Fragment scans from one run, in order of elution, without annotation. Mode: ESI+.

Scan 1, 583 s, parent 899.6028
899.6039 100
747.5794 2
681.4379 3
536.3802 3
533.2401 2
523.2662 2
452.2862 2
435.3231 3
407.1838 2
406.1930 7
393.1562 2
388.1902 2
378.1858 2
357.2186 2
342.1734 4
261.1819 4
220.1787 6
219.1727 23
215.1771 2
203.1420 3
202.1826 2
190.0957 2

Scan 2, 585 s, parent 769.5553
713.4880 6
712.4723 6
605.4051 5
430.2899 6
423.3640 8
421.2593 17
390.2240 8
353.1828 5
352.1749 86
350.1612 11
335.1697 11
334.1651 100
332.1484 11
317.1659 8
316.1583 17
307.1528 15
306.1642 9
298.1438 6
288.1617 19
272.1569 6
270.1481 6
215.1442 7

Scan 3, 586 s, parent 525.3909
525.3945 100
523.4911 5
523.4530 4
523.3710 6
522.6122 3
522.4783 2
507.4196 3
505.3658 7
446.3566 2
445.3439 13
425.3838 4
424.3656 3
423.3606 3
343.0141 3
341.2750 3
304.1196 3
285.1384 2
231.2237 3
221.2018 3
218.1617 3
203.1805 3
191.1830 3

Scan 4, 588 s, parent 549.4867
549.4802 100
536.2800 35
523.3635 31
521.3597 76
516.4483 42
508.3871 47
506.3757 35
447.3821 50
419.3618 31
388.3666 36
385.4567 39
344.1361 36
343.2767 33
296.2531 39
293.2616 35
293.1802 35
291.3121 50
279.1967 38
260.1577 42
251.1788 39
248.2145 42
179.9880 45

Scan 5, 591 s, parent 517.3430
515.7528 6
515.3596 6
472.3734 4
411.3527 4
408.2757 7
365.1809 14
364.1726 20
363.1736 100
344.3671 6
325.1171 6
308.1158 12
307.1096 99
272.1468 4
251.0474 62
250.1616 5
229.1228 4
229.0349 5
223.1659 5
190.1172 5
182.0505 5
181.0687 6
170.1078 4

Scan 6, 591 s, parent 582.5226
582.5220 12
580.4621 33
484.4176 20
483.4297 27
481.3589 11
469.2508 16
424.3812 19
423.3610 42
421.3438 19
415.3597 16
373.3094 17
368.2894 13
359.2967 18
348.2932 46
347.2958 100
327.1865 21
283.1073 12
264.1212 77
240.1468 12
218.1243 12
192.1416 22
190.1227 23

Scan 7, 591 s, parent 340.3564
340.3594 100
338.3306 8
338.2128 7
281.2666 9
267.0822 5
256.2642 23
246.0797 7
234.1054 9
227.1737 7
221.2217 7

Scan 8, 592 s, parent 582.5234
580.5905 25
498.2804 22
483.4221 21
427.3472 19
423.3648 40
418.2125 28
415.3430 24
387.3309 33
360.2964 18
359.2971 29
348.2960 24
347.2957 100
282.2817 19
277.2317 20
265.1222 24
264.1290 36
237.1427 19
227.0942 19
206.1304 18
203.1094 19
192.1373 67
183.1151 23

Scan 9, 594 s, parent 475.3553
475.3546 100
473.3657 5
472.4153 6
456.3908 4
455.3764 3
454.3768 3
445.3367 4
444.3373 5
443.3277 9
363.2399 5
363.1909 5
362.3152 4
362.2340 3
335.2765 4
304.1494 3
290.0415 5
288.2379 4
284.2424 4
244.1897 5
227.1097 4
209.1311 4
175.1467 4

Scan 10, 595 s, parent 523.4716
523.4756 100
521.4120 86
520.4083 63
508.3747 57
507.3888 90
491.2622 56
463.3693 43
451.3663 48
446.3657 42
445.4620 42
444.3559 42
337.2280 48
336.1980 51
332.0623 45
264.2697 70
259.0617 48
258.2164 57
242.2883 57
225.0438 57
218.1502 43
196.1442 45
167.0698 60

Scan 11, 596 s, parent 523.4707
520.5001 68
507.3809 72
462.3321 50
448.3535 54
446.3647 100
445.3652 49
417.3701 50
399.3638 81
389.2976 49
348.2802 77
328.1656 56
319.2318 56
294.2562 66
291.2387 57
265.1513 64
258.2319 77
230.0934 61
227.1808 63
225.2381 59
203.2002 59
194.0971 61
183.0692 69

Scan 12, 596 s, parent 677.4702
677.4630 93
675.4580 52
619.4980 19
595.4738 34
565.3482 43
552.3298 18
551.3297 48
505.3256 40
466.3319 19
465.3264 34
453.2226 28
439.1982 36
425.1890 23
392.2545 20
391.2597 100
353.2041 21
345.1796 20
327.0760 39
309.1445 39
293.1660 23
279.1302 20
237.1577 36

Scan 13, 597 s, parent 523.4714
523.4697 100
521.3854 45
521.3566 61
507.3741 38
506.3687 35
494.3370 32
445.3661 79
419.3552 32
417.3698 40
399.3596 53
362.3206 37
359.2050 32
282.2791 46
279.1405 64
277.1745 39
268.2293 33
260.1714 36
203.1449 54
194.0809 34
184.0436 31
178.1011 31
177.0842 30

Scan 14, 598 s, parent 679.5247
679.5226 23
677.4625 19
596.4744 6
595.4732 21
567.4031 9
566.3452 9
552.3338 5
551.3260 18
522.3959 5
521.3929 22
496.2685 6
483.3440 8
465.3372 12
409.2693 17
393.2650 6
392.2622 19
391.2601 100
354.2099 6
353.2046 15
327.0791 14
279.1329 29
251.1398 8

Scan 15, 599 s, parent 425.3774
425.3736 59
407.3681 80
285.2567 26
271.2430 54
269.2263 30
259.2434 32
257.2261 26
246.2268 30
245.2251 65
243.2127 25
231.2135 50
229.1935 39
217.1952 48
216.1839 46
215.1768 50
205.1954 100
203.1800 92
201.1641 38
191.1792 41
189.1632 70
177.1633 30
175.1468 38

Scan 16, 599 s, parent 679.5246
679.5154 25
677.4633 38
596.4783 10
595.4675 16
565.3444 18
552.3323 11
551.3293 19
522.4026 13
521.3944 26
483.3417 8
465.3301 15
453.2203 23
439.2089 16
437.3397 19
409.2700 34
392.2631 20
391.2593 100
363.2609 17
353.2051 11
335.1985 15
279.1313 17
251.1380 7

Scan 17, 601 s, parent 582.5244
579.4206 14
550.4669 14
547.4722 14
535.2778 12
483.4240 20
418.4154 12
417.2672 15
415.3567 28
393.3425 12
373.3211 13
359.2946 30
349.2932 21
348.2924 36
347.2964 100
310.1565 14
296.2598 13
295.2697 12
280.2694 14
232.1172 15
229.1653 18
225.1439 17
215.1758 12

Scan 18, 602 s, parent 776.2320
430.0901 10
429.0876 27
415.0331 8
373.0856 11
371.1000 19
361.0292 10
360.0276 17
359.0291 43
357.0678 20
356.0692 33
355.0695 100
341.0175 20
300.0614 11
299.0623 39
297.0830 9
287.0078 6
285.0094 18
281.0502 12
226.0433 6
225.0443 11
223.0640 19
184.0733 8

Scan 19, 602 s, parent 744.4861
744.4865 7
741.4866 6
551.4998 10
550.4888 19
549.4857 34
544.5173 8
360.0345 5
359.0300 11
341.0219 7
299.0625 17
297.2148 5
283.0486 9
281.0460 5
277.2696 5
276.2681 15
241.0709 26
239.0898 8
225.0423 7
197.0790 7
196.0015 5
195.0621 5
195.0033 100

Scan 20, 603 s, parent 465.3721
463.3713 22
462.3824 19
417.3742 21
407.3763 25
406.3471 42
405.3569 100
392.1472 20
373.2484 23
335.2697 36
309.2553 34
281.2309 24
269.2258 90
267.2100 66
255.2123 47
243.2078 24
240.1195 19
211.1602 23
201.1648 27
189.1664 36
186.1297 20
185.1378 21
177.0914 18

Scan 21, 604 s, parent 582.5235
579.4531 12
531.2466 12
483.4294 27
468.3767 12
444.3231 12
416.3530 23
415.3513 15
409.3693 12
399.3237 15
392.3856 12
359.2938 15
348.2970 41
347.2935 100
341.3157 12
325.1915 12
317.1372 15
289.0839 12
282.2822 14
273.1456 15
255.1586 12
255.0263 13
195.0999 11

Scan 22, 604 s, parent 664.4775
664.4756 100
662.4922 10
622.4745 5
605.4450 5
604.4539 8
553.3538 22
552.3525 61
550.3828 8
548.3931 6
493.3337 6
492.3306 17
448.3406 5
441.2322 8
440.2318 15
398.2219 9
380.2061 14
324.1415 12
278.1364 5
245.0899 8
219.1736 18
191.1757 6
177.1293 8

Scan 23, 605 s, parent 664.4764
664.4771 100
662.5014 10
608.4123 4
554.3546 5
553.3596 12
552.3524 76
551.3300 6
510.3491 7
508.3629 5
495.2632 5
493.3479 5
492.3306 18
441.2319 7
440.2310 13
405.3461 5
380.2099 6
336.2071 4
334.1986 9
278.1371 10
260.1305 8
219.1768 10
177.1300 5

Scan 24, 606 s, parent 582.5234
580.5803 24
579.4258 15
563.5206 14
542.6981 17
536.5051 12
521.3558 14
491.3560 13
483.4172 22
416.3451 12
399.3303 20
359.2896 15
349.2995 13
348.2948 23
347.2960 100
296.2025 12
283.3139 14
281.2968 13
263.2541 17
239.1706 19
224.0973 17
193.1291 15
179.1072 16

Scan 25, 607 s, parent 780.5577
780.5494 11
706.5379 10
705.5408 16
565.4179 5
550.4774 6
549.4915 8
486.3136 4
477.2962 4
361.0237 5
357.0658 8
356.0639 8
355.0656 17
343.1605 5
334.1608 4
306.1757 4
305.1472 4
300.0688 5
299.0588 8
227.0211 6
223.0631 6
185.0800 5
184.0737 100

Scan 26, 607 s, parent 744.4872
744.4908 11
742.6943 3
742.4726 4
742.3812 4
633.4189 8
572.4828 4
571.4710 21
554.5296 4
551.4857 7
550.4922 16
549.4828 34
501.2634 6
493.2531 7
447.2443 5
417.3279 4
404.1861 5
395.2854 4
241.0718 11
239.0562 17
223.0597 3
221.0413 5
195.0037 100

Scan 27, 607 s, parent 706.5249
706.5237 100
645.4674 7
596.4094 8
595.3996 20
594.4009 59
576.3857 7
550.4047 15
541.3687 6
537.4874 33
536.4672 6
483.2831 6
482.2803 21
464.2618 8
436.2577 5
418.2589 14
370.1547 10
352.1382 6
324.1431 6
306.1335 8
260.1232 8
207.2115 6
177.0864 6

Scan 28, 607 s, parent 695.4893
693.6035 23
693.5399 45
679.4998 13
678.4682 65
677.4670 100
579.3517 15
566.3462 12
552.3335 15
551.3267 34
529.3235 17
524.4724 61
523.4717 89
454.2159 15
453.2181 14
409.2729 14
382.2538 13
300.2624 21
299.2514 14
283.0803 17
250.1390 11
217.1569 11
193.0806 11

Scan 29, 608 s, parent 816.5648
816.5612 100
814.5419 16
756.5392 16
745.6624 6
549.4873 18
510.3473 7
489.3041 8
455.2724 7
380.1689 6
371.2655 7
363.1608 6
362.1569 16
332.1856 6
325.1308 10
311.2949 6
302.1495 6
290.1722 9
283.2632 41
283.1180 61
265.1066 6
258.1928 7
208.0920 7

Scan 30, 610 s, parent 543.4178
540.4095 11
508.3689 7
465.3744 9
424.3614 7
423.3612 18
406.3535 32
405.3525 100
335.2732 8
295.2401 10
285.2206 12
277.1837 6
269.2265 7
267.2095 10
259.2088 6
255.2084 7
241.1923 7
227.1795 10
217.1932 14
217.1586 18
203.1809 13
191.1757 11
189.1650 15

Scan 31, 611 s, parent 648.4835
648.4796 15
434.2919 19
423.3629 15
407.2275 15
406.3554 14
406.2222 56
405.3547 27
379.2361 20
378.2241 100
360.2167 19
337.2344 14
332.2213 18
322.1629 33
305.1556 14
304.1528 50
287.1489 18
286.1436 76
265.1766 19
245.1161 29
193.1213 14
190.1221 39
177.0896 32

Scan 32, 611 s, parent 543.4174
540.4061 14
424.3705 10
423.3600 16
407.3536 6
406.3531 46
405.3500 100
295.2395 6
285.2188 10
271.2423 7
267.2122 6
255.2052 9
245.1865 7
233.1912 9
227.1868 10
219.1754 6
217.1955 8
217.1608 24
213.1659 7
203.1809 14
192.1822 6
191.1801 12
189.1635 7

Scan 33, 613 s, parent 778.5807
778.5779 100
776.5320 6
775.5308 8
719.5685 2
662.3881 1
589.4306 1
550.4922 1
549.4769 2
511.2792 1
477.2926 1
364.3387 1
360.0295 1
359.0371 3
355.0677 7
349.2264 1
322.2027 1
299.0598 2
279.1945 1
205.1198 1
185.0788 3
184.0742 27
180.1389 1

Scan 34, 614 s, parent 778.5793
778.5778 100
776.5355 5
775.5320 5
759.5320 1
720.5519 1
694.9935 1
693.9846 2
598.4964 1
589.0668 1
587.4430 1
550.4951 1
549.4874 2
360.0311 1
357.0792 1
355.0699 3
323.1852 1
296.9866 1
288.1120 1
239.0936 1
193.1282 1
187.0829 1
184.0733 27

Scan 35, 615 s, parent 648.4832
536.3556 17
535.3197 10
518.3440 10
491.3584 11
490.3498 31
462.2866 22
434.2911 40
406.2232 12
378.2299 59
350.1577 38
323.1704 12
322.1633 45
305.1593 27
304.1568 56
287.1471 16
286.1447 100
277.1659 11
276.1577 29
245.1200 47
244.1365 14
227.1043 15
190.1227 23

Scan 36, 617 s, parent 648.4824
648.4731 13
535.3264 12
518.3553 9
491.3593 17
490.3430 15
462.2800 12
434.2890 16
406.2188 16
378.2283 28
350.1597 34
322.1621 20
305.1622 13
304.1547 47
287.1470 22
286.1432 100
276.1634 11
260.1534 10
258.1470 13
245.1194 36
230.0754 10
199.1145 12
190.1216 22

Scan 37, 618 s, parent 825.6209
481.3303 5
480.3337 11
464.3094 8
368.2217 7
353.1794 15
352.1764 62
350.1958 5
350.1608 10
336.1761 6
335.1688 16
334.1663 100
332.1476 15
316.1552 19
314.1315 5
306.1681 20
304.1585 8
295.1170 12
288.1606 15
286.1429 6
283.1226 7
270.1518 6
260.1660 6

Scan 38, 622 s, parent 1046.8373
538.3910 4
537.3900 22
505.3653 6
501.4310 4
500.4081 6
485.4060 4
483.3796 23
467.3758 7
466.3766 17
465.4346 4
465.3722 42
425.3619 8
424.3666 34
423.5124 4
423.3621 100
406.3450 7
405.3521 35
395.3278 4
297.2520 4
278.1870 10
277.1787 36
217.1582 13

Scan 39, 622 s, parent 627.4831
556.5380 15
321.1083 6
312.3247 16
301.2146 7
300.0662 7
299.2044 6
259.2445 10
253.1124 7
231.0913 9
223.0617 6
213.1134 8
213.0755 100
212.0632 6
211.0574 7
195.0858 8
195.0646 19
193.1176 17
193.0499 25
191.1811 12
178.0982 7
177.0563 10
175.0254 8

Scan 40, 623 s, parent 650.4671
650.4720 100
648.4493 40
647.4490 50
635.5940 6
634.5681 9
590.4408 22
589.4444 59
538.3390 12
537.3405 33
536.3324 14
535.3293 19
499.3666 6
477.3203 19
438.3311 6
424.2010 7
406.3567 9
365.1911 9
326.1855 5
306.1781 6
294.1366 10
213.0746 35
195.0673 7

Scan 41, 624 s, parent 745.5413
745.5428 100
743.5255 18
743.4771 6
742.5217 11
686.5460 5
685.5170 17
684.5178 31
632.4088 13
600.5031 6
590.4878 5
572.3930 8
571.4720 10
550.4885 14
549.4919 27
308.1498 22
305.1726 5
269.0967 5
254.1098 4
253.1101 14
196.0065 5
195.0041 72
176.9943 5

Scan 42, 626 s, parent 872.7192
872.7196 3
594.2803 2
593.2747 11
592.2667 6
534.2585 2
533.2480 6
353.3038 3
311.2916 2
310.2834 22
309.2782 100

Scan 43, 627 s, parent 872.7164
594.2714 5
593.2728 9
592.2670 4
533.2523 5
310.2832 20
309.2793 100

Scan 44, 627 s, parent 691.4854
691.4829 100
689.5614 10
689.5164 18
688.6579 20
678.4787 11
677.4655 34
579.3602 56
577.5363 15
575.5039 11
566.3451 28
565.3436 87
551.3450 18
523.4717 21
455.2306 12
453.2204 36
439.1967 14
425.1897 13
328.0865 15
327.0781 38
311.2843 14
254.1943 12
191.1205 11

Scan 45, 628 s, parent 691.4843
691.4885 87
689.5418 14
688.4939 11
677.4725 30
580.3506 19
579.3616 36
567.3524 24
566.3443 17
565.3406 100
551.3315 19
523.4703 33
454.2219 18
453.2230 59
440.1998 12
439.2070 54
425.1985 13
388.3530 12
385.1482 11
327.0821 41
251.1875 11
185.1257 11
173.1335 11

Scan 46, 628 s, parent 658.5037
658.5009 100
656.4821 44
655.4988 4
563.5051 3
547.3750 4
546.3771 25
545.3608 17
544.3631 18
477.3129 5
432.2276 6
320.1117 3
297.2018 5
279.1905 5
269.2128 3
265.1357 8
264.1233 5
243.0831 3
227.1386 5
227.0875 4
225.0747 7
218.1239 4
207.0658 3

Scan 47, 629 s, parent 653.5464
650.4668 5
634.5784 4
544.3599 19
380.3160 8
296.2579 5
282.1364 16
280.1156 12
265.1262 19
264.1231 100
263.1115 8
262.1064 40
236.1269 14
234.1172 6
225.0759 11
220.0954 21
218.1187 6
216.1010 8
208.1276 7
207.0660 5
192.1379 34
190.1254 19
189.0939 5

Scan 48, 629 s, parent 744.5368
744.5372 100
742.5183 11
685.5129 3
684.5162 7
682.4987 3
633.4297 4
632.4227 6
601.5054 4
600.5147 8
589.4864 5
572.4724 4
571.4704 11
551.4957 5
550.4872 13
549.4875 31
309.1534 5
308.1490 9
291.1436 4
263.1497 4
262.1418 3
251.0882 10
195.0030 86

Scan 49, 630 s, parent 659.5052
659.5056 100
657.4918 54
656.4885 71
549.3389 4
548.3842 3
547.3758 14
546.3724 43
545.3630 13
544.3604 20
491.3285 3
434.2538 7
433.2410 5
432.2336 12
417.2923 3
379.2040 3
297.2034 5
283.1500 3
227.0940 8
225.0754 10
223.0974 3
219.1353 3
181.1022 3

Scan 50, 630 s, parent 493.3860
493.3858 61
491.3237 3
489.2973 2
464.3468 2
463.4018 2
399.2223 3
383.2615 3
382.2652 28
381.2628 100
360.0191 3
354.8227 3
325.2905 3
270.1437 3
269.1775 3
269.1342 14
237.1545 4
223.1376 5
179.0868 3

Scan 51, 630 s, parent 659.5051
659.5041 100
657.6160 4
657.4878 38
656.4839 47
549.3732 3
548.3829 4
547.3811 17
546.3749 57
545.3600 15
544.3610 29
467.3741 3
447.3396 3
435.2455 3
434.2495 5
432.2296 5
337.2726 3
262.1689 4
228.0939 5
227.0908 19
225.0750 9
209.0838 4
177.0932 3

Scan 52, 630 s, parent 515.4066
515.4068 100
485.3949 5
484.3840 25
483.3792 78
439.3740 2
316.2362 2
286.1175 2
284.3157 2
283.0309 2
256.1348 2

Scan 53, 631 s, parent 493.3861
493.3838 32
490.4330 8
480.3867 4
478.8303 5
464.3466 7
458.3560 5
449.3347 3
429.3230 4
382.2597 29
381.2612 100
363.1710 8
350.2155 5
345.2163 7
326.3011 6
309.2744 5
309.1115 7
270.1367 5
269.1359 26
254.1148 8
242.1086 5
207.0282 6
181.0973 5

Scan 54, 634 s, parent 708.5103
706.5170 10
693.4879 13
692.4882 25
691.4835 100
690.6049 6
689.4756 8
579.4020 7
579.3582 21
566.3492 7
565.3475 42
550.4046 9
548.4020 5
538.4944 12
537.4837 38
523.4731 31
453.2179 24
439.2010 17
428.2648 5
423.3625 8
392.2852 7
328.0865 5
225.1089 11

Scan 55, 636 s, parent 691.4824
691.4832 90
689.5111 28
688.6895 9
594.3831 8
580.3636 28
579.3618 52
566.3454 28
565.3452 100
551.3215 20
523.4690 27
483.1448 8
467.2311 11
454.2228 18
453.2195 54
439.2019 51
423.3722 14
329.0944 10
328.0776 9
327.0750 27
285.2262 8
251.0475 13
240.2682 8

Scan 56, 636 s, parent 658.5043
658.5014 100
656.4843 31
546.3807 23
544.3592 17
419.2020 4
382.3628 5
379.2117 4
340.2953 5
310.2016 4
283.1334 5
269.1040 6
243.2093 4
241.0629 5
239.1455 4
225.0722 5
221.1159 5
221.0823 6
217.1957 4
197.1134 5
193.1582 5
192.1336 5
169.0903 6

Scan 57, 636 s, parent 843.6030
843.6080 100
840.5872 8
784.5853 10
783.5922 32
762.6094 16
738.5840 8
549.5015 7
548.4125 10
537.4720 10
496.3410 7
473.2326 7
454.2305 7
450.3093 7
436.2809 10
435.2912 8
417.2878 7
368.1819 8
339.1092 8
306.2101 7
281.0426 8
273.1120 8
255.1911 8

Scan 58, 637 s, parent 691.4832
691.4849 100
689.5352 18
689.4854 20
594.3859 9
581.3653 7
580.3564 20
579.3591 64
575.5024 11
567.3497 15
566.3522 26
565.3411 84
551.3441 10
523.4730 9
467.2424 7
454.2201 20
453.2183 87
439.1983 49
425.1971 8
372.1454 8
327.0764 51
271.2394 7
261.1852 7

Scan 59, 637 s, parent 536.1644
534.4706 7
533.4941 7
519.1204 7
418.0350 7
415.0608 8
361.0320 9
359.0256 20
355.0729 8
344.9741 21
341.0168 8
326.9607 20
301.0826 7
301.0512 9
300.0600 35
299.0595 100
283.0304 11
282.2780 14
281.0490 44
240.0920 7
239.0915 14
225.0425 26
222.0870 11

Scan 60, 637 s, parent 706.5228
706.5228 69
693.4919 14
692.4901 52
691.4850 100
596.4171 7
594.3900 29
579.3588 22
566.3447 16
565.3469 38
550.4077 26
548.3973 11
538.4991 8
537.4832 18
453.2175 16
439.1994 12
425.3259 10
380.1997 9
362.1913 7
337.2339 21
265.1745 22
225.1115 14
177.0874 19

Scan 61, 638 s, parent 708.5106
706.5204 54
693.4858 11
692.4870 49
691.4860 100
689.4771 9
595.4008 11
594.3932 22
580.3621 12
579.3539 12
566.3455 26
565.3381 50
550.4089 18
538.4901 9
537.4863 24
523.4695 18
453.2227 13
440.2015 7
439.2043 20
423.3578 9
377.1808 8
327.0713 10
291.0105 7

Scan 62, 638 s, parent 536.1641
505.3506 14
480.3479 12
416.0330 12
415.0386 19
345.9807 11
344.9767 36
327.9638 13
326.9650 22
300.0562 20
299.0592 100
285.0016 13
283.2862 14
283.0312 15
282.2726 54
282.0564 16
281.2955 10
281.0520 44
268.9903 12
254.1115 13
253.0437 10
226.0422 16
225.0467 19

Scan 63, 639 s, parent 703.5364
594.3916 17
579.3620 15
550.4173 16
548.4054 18
497.3729 23
439.3015 12
438.2849 13
430.0942 13
427.3336 11
425.3223 40
404.2810 10
357.0677 15
355.2627 11
353.2611 17
341.0149 11
337.2333 78
285.0079 10
265.1785 64
261.2332 11
200.0612 12
193.1238 33
177.0904 100

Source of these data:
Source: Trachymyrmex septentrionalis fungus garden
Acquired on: maXis
Sample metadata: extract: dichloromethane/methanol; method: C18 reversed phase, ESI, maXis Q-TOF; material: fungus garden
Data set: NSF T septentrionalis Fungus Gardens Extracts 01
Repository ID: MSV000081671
